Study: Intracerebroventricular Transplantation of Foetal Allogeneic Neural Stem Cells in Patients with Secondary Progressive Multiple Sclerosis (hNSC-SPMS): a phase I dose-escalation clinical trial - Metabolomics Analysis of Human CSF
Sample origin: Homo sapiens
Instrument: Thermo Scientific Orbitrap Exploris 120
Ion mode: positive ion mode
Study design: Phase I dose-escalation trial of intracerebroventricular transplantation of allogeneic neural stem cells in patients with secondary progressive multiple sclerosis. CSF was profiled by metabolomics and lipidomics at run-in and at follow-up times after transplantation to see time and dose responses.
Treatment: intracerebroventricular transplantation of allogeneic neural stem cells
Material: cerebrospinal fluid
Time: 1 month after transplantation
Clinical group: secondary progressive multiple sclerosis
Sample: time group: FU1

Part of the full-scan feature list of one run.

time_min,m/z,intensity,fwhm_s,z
1.93,145.122,1.0e5,3,-
1.93,225.043,9.4e4,3,-
1.93,201.112,7.9e4,4,-
1.93,521.136,7.5e4,11,-
1.93,132.066,6.4e4,2,-
1.93,345.227,3.1e5,1,-
1.93,109.524,2.5e5,12,-
1.93,139.963,3.4e5,2,-
1.93,201.991,2.3e5,7,-
1.93,283.030,2.2e5,1,-
1.93,138.995,2.1e5,3,-
1.93,379.251,2.0e5,5,-
1.93,186.981,2.0e5,9,-
1.93,199.169,2.0e5,1,-
1.93,113.017,2.0e5,9,-
1.93,181.988,1.8e5,2,-
1.93,200.000,1.8e5,2,-
1.93,203.081,1.7e5,4,-
1.93,185.983,1.6e5,3,-
1.93,200.996,1.5e5,2,-
1.93,421.766,1.4e5,7,-
1.93,224.012,1.3e5,4,-
1.93,434.273,1.1e5,8,-
1.93,97.969,1.1e5,2,-
1.93,197.001,1.1e5,4,-
1.93,157.974,1.0e5,6,-
1.93,227.128,7.0e4,3,-
1.93,285.242,6.5e4,2,-
1.94,177.040,6.5e5,1,-
1.94,168.055,5.8e5,1,-
1.94,150.044,5.0e5,1,-
1.94,169.035,3.7e5,1,-
1.94,191.071,3.4e5,1,-
1.94,223.988,3.4e5,17,-
1.94,166.112,3.2e5,1,-
1.94,519.139,3.1e5,85,-
1.94,192.051,2.2e5,1,-
1.94,151.024,2.2e5,1,-
1.94,420.290,2.0e5,6,-
1.94,132.102,1.9e5,5,-
1.94,633.151,1.8e5,11,-
1.94,207.087,1.7e5,1,-
1.94,107.518,1.6e5,3,-
1.94,434.306,1.5e5,9,-
1.94,491.713,1.4e5,4,-
1.94,304.894,1.3e5,3,-
1.94,98.016,1.2e5,4,-
1.94,207.018,1.2e5,13,-
1.94,335.167,1.1e5,7,-
1.94,594.159,1.1e5,11,-
1.94,126.972,8.6e4,9,-
1.94,270.214,8.4e4,8,-
1.94,408.258,6.5e5,8,-
1.94,392.756,2.2e5,8,2
1.94,139.988,1.6e5,12,-
1.94,331.209,1.4e5,1,-
1.94,479.713,1.2e5,6,-
1.94,313.237,1.0e5,2,-
1.94,405.740,9.5e4,6,-
1.95,90.507,2.8e5,3,-
1.95,107.071,2.6e5,1,-
1.95,398.767,1.7e5,4,2
1.95,349.259,1.7e5,2,-
1.95,132.531,1.1e5,13,-
1.95,139.041,1.0e5,7,-
1.95,89.060,9.9e4,1,-
1.95,344.215,8.7e4,6,-
1.95,211.133,7.4e4,4,-
1.95,100.112,6.9e4,2,-
1.95,298.246,5.6e4,4,-
1.95,202.016,1.6e5,1,-
1.95,129.543,1.3e5,1,-
1.95,445.265,1.2e5,7,-
1.95,413.267,1.1e5,11,-
1.95,88.076,8.0e4,8,-
1.96,177.127,4.9e5,1,-
1.96,478.330,2.4e5,8,-
1.96,629.196,2.1e5,13,-
1.96,424.766,1.6e5,6,2
1.96,243.195,7.8e4,8,-
1.96,109.101,7.5e4,3,-
1.96,229.141,6.7e5,1,-
1.96,431.250,5.3e5,9,-
1.96,392.259,4.2e5,7,-
1.96,207.159,3.7e5,1,-
1.96,367.209,2.9e5,1,-
1.96,417.750,1.7e5,7,2
1.96,196.017,1.2e5,8,-
1.96,158.096,1.1e5,9,-
1.96,200.972,7.6e4,4,-
1.96,158.081,6.4e4,8,-
1.97,327.217,2.9e5,1,-
1.97,433.298,2.8e5,5,2
1.97,428.771,1.2e5,4,-
1.97,413.756,9.9e4,4,-
1.97,821.530,9.6e4,8,-
1.97,211.169,9.2e4,3,-
1.97,311.222,8.4e4,2,-
1.97,419.766,7.7e4,2,-
1.97,143.034,7.6e4,5,-
1.97,772.550,7.5e4,6,-
1.97,152.047,6.6e4,2,-
1.97,115.073,7.4e5,1,-
1.97,420.258,5.0e5,8,-
1.97,432.764,4.8e5,7,2
1.97,91.058,2.7e5,1,-
1.97,73.047,2.6e5,1,-
1.97,411.759,1.6e5,7,-
1.97,379.752,1.2e5,3,-
1.97,131.089,9.8e4,2,-
1.97,429.750,9.7e4,6,-
1.97,279.232,8.8e4,12,-
1.97,833.651,8.4e4,3,-
1.97,410.751,8.3e4,2,-
1.97,99.515,6.6e4,3,-
1.98,431.757,4.4e5,7,2
1.98,799.038,2.1e5,6,1
1.98,858.495,1.3e5,4,-
1.98,406.274,1.3e5,5,-
1.98,129.536,1.1e5,4,-
1.98,521.119,1.1e5,9,-
1.98,822.537,1.0e5,1,-
1.98,153.127,9.2e4,1,-
1.98,783.188,6.5e4,2,-
1.98,405.750,2.8e5,5,2
1.98,179.064,1.8e5,1,-
1.98,758.032,1.7e5,9,-
1.98,444.764,1.6e5,8,-
1.98,796.526,9.4e4,3,-
1.98,268.063,8.3e4,1,-
1.98,157.013,7.7e4,4,-
1.98,393.740,1.5e5,6,2
1.99,421.266,5.2e5,8,-
1.99,230.248,3.4e5,1,-
1.99,290.269,2.7e5,2,-
1.99,797.529,2.4e5,8,2
1.99,811.544,1.8e5,8,-
1.99,823.544,1.1e5,7,2
1.99,171.102,9.8e4,9,-
1.99,359.167,8.6e4,6,-
1.99,251.201,8.0e4,12,-
1.99,479.333,7.5e4,6,-
1.99,161.096,3.6e5,1,-
1.99,205.017,2.5e5,13,-
1.99,538.145,1.7e5,6,-
1.99,273.097,1.5e5,16,-
1.99,711.542,1.3e5,8,-
1.99,770.032,1.2e5,6,2
1.99,715.576,1.0e5,9,-
1.99,90.055,7.8e4,3,-
1.99,235.206,7.1e4,12,-
1.99,183.102,6.8e4,5,-
1.99,803.500,6.0e4,1,-
1.99,131.962,5.7e4,2,-
2.00,250.619,1.9e5,2,-
2.00,787.038,1.4e5,9,2
2.00,369.264,1.4e5,1,-
2.00,200.165,1.1e5,1,-
2.00,241.180,6.6e4,2,-
2.00,384.827,6.0e4,1,-
2.00,266.173,7.3e5,1,-
2.00,405.285,6.7e5,1,1
2.00,151.123,5.0e5,1,-
2.00,99.512,4.8e5,2,-
2.00,702.214,1.1e5,14,-
2.00,392.288,9.5e4,7,-
2.00,288.253,9.5e4,1,-
2.00,283.190,9.3e4,11,-
2.00,783.038,8.0e4,4,-
2.01,730.539,4.2e5,11,-
2.01,336.278,3.5e5,9,2
2.01,171.149,2.7e5,17,-
2.01,230.106,2.1e5,2,-
2.01,850.554,1.4e5,8,-
2.01,772.046,1.2e5,6,-
2.01,412.260,1.1e5,7,-
2.01,520.340,1.1e5,8,-
2.01,420.277,8.8e4,4,-
2.01,539.146,7.8e4,7,-
2.01,314.277,7.4e4,9,-
2.01,285.242,6.8e4,2,-
2.01,718.594,6.4e4,3,-
2.01,338.342,5.9e4,2,-
2.01,730.595,5.3e5,11,-
2.01,811.669,4.9e5,13,-
2.01,690.563,3.5e5,11,1
2.01,422.312,2.6e5,1,-
2.01,770.607,2.4e5,13,-
2.01,184.073,2.1e5,8,-
2.01,170.096,2.0e5,81,-
2.01,119.014,1.8e5,14,-
2.01,115.077,1.7e5,3,-
2.01,799.544,1.7e5,9,1
2.01,544.340,1.6e5,5,1
2.01,786.538,1.6e5,10,-
2.01,786.656,1.5e5,14,1
2.01,496.340,9.5e4,8,-
2.01,75.100,6.9e4,4,-
2.01,815.692,5.8e4,2,-
2.02,397.333,1.3e5,7,-
2.02,311.222,9.9e4,3,-
2.02,406.242,6.2e4,4,-
2.02,186.131,3.8e5,9,-
2.02,391.284,2.9e5,6,-
2.02,145.076,2.8e5,1,-
2.02,809.530,2.1e5,5,-
2.02,810.536,2.1e5,6,2
2.02,812.046,1.7e5,4,-
2.02,824.551,1.1e5,5,-
2.02,383.204,7.2e4,2,-
2.02,389.112,7.0e4,2,-
2.02,785.653,3.2e5,13,-
2.02,171.138,1.1e5,8,-
2.02,823.038,1.0e5,6,-
2.02,258.279,1.0e5,1,-
2.02,137.107,9.2e4,2,-
2.02,822.032,8.4e4,5,-
2.02,752.521,7.2e4,2,-
2.02,752.577,6.4e4,3,-
2.03,352.291,4.9e5,10,2
2.03,344.289,2.7e5,9,-
2.03,786.031,2.2e5,4,-
2.03,744.556,1.8e5,12,-
2.03,365.299,1.7e5,7,-
2.03,199.131,1.0e5,1,-
2.03,392.733,9.8e4,9,-
2.03,169.122,8.6e4,5,-
2.03,122.970,7.8e4,10,-
2.03,237.221,5.8e4,8,-
2.03,105.954,6.2e5,7,-
2.03,732.610,1.6e5,15,-
2.03,163.991,1.4e5,11,-
2.03,820.528,1.0e5,2,-
2.03,754.061,9.9e4,8,-
2.03,398.842,7.7e4,5,-
2.03,701.560,6.5e4,2,-
2.03,766.061,5.6e4,3,-
2.04,744.591,4.2e5,12,-
2.04,746.607,2.6e5,11,1
2.04,742.576,2.5e5,13,1
2.04,230.248,2.4e5,1,-
2.04,213.142,2.1e5,8,-
2.04,773.589,2.1e5,12,-
2.04,227.201,1.8e5,3,-
2.04,356.795,1.7e5,9,-
2.04,809.653,1.6e5,12,-
2.04,717.591,1.3e5,10,-
2.04,812.551,1.2e5,8,2
2.04,401.266,8.7e4,5,-
2.04,112.520,8.2e4,3,-
2.04,153.127,8.0e4,6,-
2.04,366.307,7.8e4,2,-
2.04,282.279,7.4e4,4,-
2.04,285.206,6.0e4,2,-
2.04,357.049,4.3e5,2,-
2.04,213.110,4.0e5,2,-
2.04,415.052,3.1e5,2,1
2.04,812.672,2.6e5,14,-
2.04,370.309,1.2e5,5,-
2.04,214.253,9.6e4,1,-
2.04,243.159,5.9e4,1,-
2.05,90.009,3.0e5,2,-
2.05,111.024,7.8e4,2,-
2.05,425.268,5.6e4,2,-
2.05,209.154,4.7e5,1,-
2.05,214.180,2.1e5,1,-
2.05,759.037,1.2e5,10,-
2.05,798.599,8.1e4,6,-
2.05,100.112,7.8e4,10,-
2.05,522.356,7.2e4,7,-
2.06,130.522,2.0e5,3,-
2.06,810.031,1.6e5,8,-
2.06,397.325,1.2e5,12,-
2.06,365.801,1.0e5,7,-
2.06,718.575,9.9e4,11,-
2.06,407.346,9.3e4,8,2
2.06,816.553,8.7e4,6,-
2.06,426.194,8.5e4,1,-
2.06,327.253,7.8e4,7,-
2.06,146.081,7.7e4,6,-
2.06,668.177,7.4e4,4,-
2.06,785.084,7.3e4,3,-
2.06,824.552,7.0e4,5,2
2.06,197.154,7.0e4,4,-
2.06,213.076,6.9e4,3,-
2.06,815.693,5.9e4,8,-
2.06,520.139,1.4e5,14,-
2.06,817.559,1.2e5,9,-
2.06,799.669,9.4e4,9,-
2.06,357.803,8.0e4,5,-
2.06,753.557,7.2e4,3,-
2.06,362.226,6.9e4,5,-
2.06,243.196,5.4e4,2,-
2.07,768.591,8.0e5,12,1
2.07,794.606,7.9e5,12,1
2.07,788.610,7.3e5,16,-
2.07,732.555,6.3e5,12,1
2.07,213.600,5.6e5,2,2
2.07,228.269,4.3e5,2,1
2.07,387.274,3.6e5,1,-
2.07,731.608,3.6e5,14,-
2.07,734.571,3.5e5,11,1
2.07,813.685,2.8e5,14,-
2.07,796.585,2.6e5,11,-
2.07,234.114,2.6e5,2,-
2.07,836.615,2.5e5,11,1
2.07,688.162,2.4e5,6,-
2.07,757.622,2.3e5,15,-
2.07,746.571,1.9e5,13,1
2.07,745.595,1.9e5,10,-
2.07,277.216,1.3e5,1,-
2.07,820.584,1.3e5,13,-
2.07,375.212,1.1e5,1,-
2.07,745.558,1.0e5,9,-
2.07,809.085,8.9e4,6,-
2.07,701.560,6.5e4,3,-
2.07,775.605,6.0e4,7,-
2.07,270.214,5.5e4,3,-
2.07,185.115,5.4e4,4,-
2.07,302.305,6.7e5,1,-
2.07,145.979,4.0e5,4,-
2.07,356.294,3.9e5,8,-
2.07,299.062,3.0e5,2,-
2.07,339.054,2.9e5,1,-
2.07,731.542,2.2e5,10,-
2.07,771.610,1.6e5,11,1
2.07,247.167,1.2e5,13,-
2.07,322.078,1.1e5,2,-
2.07,398.341,9.8e4,5,-
2.07,281.051,7.8e4,1,-
2.07,690.160,7.2e4,6,-
2.07,131.962,6.5e4,5,-
2.07,160.097,6.3e4,2,-
2.07,798.629,5.6e4,3,-
2.07,227.026,2.5e5,1,-
2.07,218.021,1.7e5,1,-
2.07,318.300,1.6e5,1,-
2.07,357.302,1.3e5,9,-
2.07,610.185,6.0e4,3,-
2.07,196.017,5.5e4,2,-
2.08,258.279,4.1e5,1,-
2.08,818.567,1.6e5,14,2
2.08,371.316,1.3e5,5,-
2.08,199.169,8.4e4,3,-
2.08,817.054,6.8e4,5,-
2.08,355.278,6.5e4,4,-
2.08,397.834,6.5e4,2,-
2.08,379.315,5.7e4,3,-
2.08,161.081,2.4e5,2,-
2.08,806.061,2.1e5,7,-
2.08,814.688,1.9e5,13,-
2.08,808.077,1.7e5,7,-
2.08,797.590,1.6e5,9,-
2.08,406.338,1.4e5,2,-
2.08,800.673,6.9e4,3,-
2.08,155.107,6.3e4,8,-
2.08,149.023,6.3e4,1,-
2.08,753.588,5.5e4,4,-
2.09,299.183,1.8e5,7,-
2.09,174.128,1.5e5,16,-
2.09,689.162,1.2e5,6,-
2.09,774.601,1.0e5,11,-
2.09,211.133,9.2e4,4,-
2.09,693.117,6.1e4,4,-
2.09,300.261,5.6e4,4,-
2.09,822.600,5.0e4,2,-
2.09,241.216,4.8e4,2,-
2.09,793.560,4.1e5,6,2
2.09,776.233,4.0e5,10,1
2.09,796.077,2.3e5,5,-
2.09,136.022,2.3e5,1,-
2.09,766.060,8.2e4,2,-
2.09,813.557,5.3e4,6,-
2.09,779.542,4.8e4,1,-
2.10,83.060,3.1e5,3,-
2.10,261.110,1.9e5,1,-
2.10,270.316,2.8e5,1,-
2.10,384.325,1.1e5,14,-
2.10,753.055,9.1e4,6,-
2.10,767.069,7.6e4,2,-
2.10,155.143,6.3e4,3,-
2.10,780.229,6.1e4,1,-
2.10,277.201,5.9e4,4,-
2.10,742.064,5.7e4,2,-
2.11,250.178,4.1e5,1,-
2.11,818.061,8.3e4,6,-
2.11,772.076,7.0e4,4,-
2.11,69.045,5.6e4,2,-
2.11,87.092,4.9e4,4,-
2.11,213.146,6.6e5,1,-
2.11,167.107,1.1e5,1,-
2.11,211.169,8.0e4,5,-
2.11,821.625,6.5e4,7,-
2.11,433.771,6.1e4,4,-
2.11,772.586,4.3e5,13,-
2.11,767.578,2.7e5,12,-
2.11,496.340,1.4e5,2,-
2.11,814.626,1.1e5,13,-
2.11,716.560,5.8e4,4,-
2.11,594.159,5.6e4,2,-
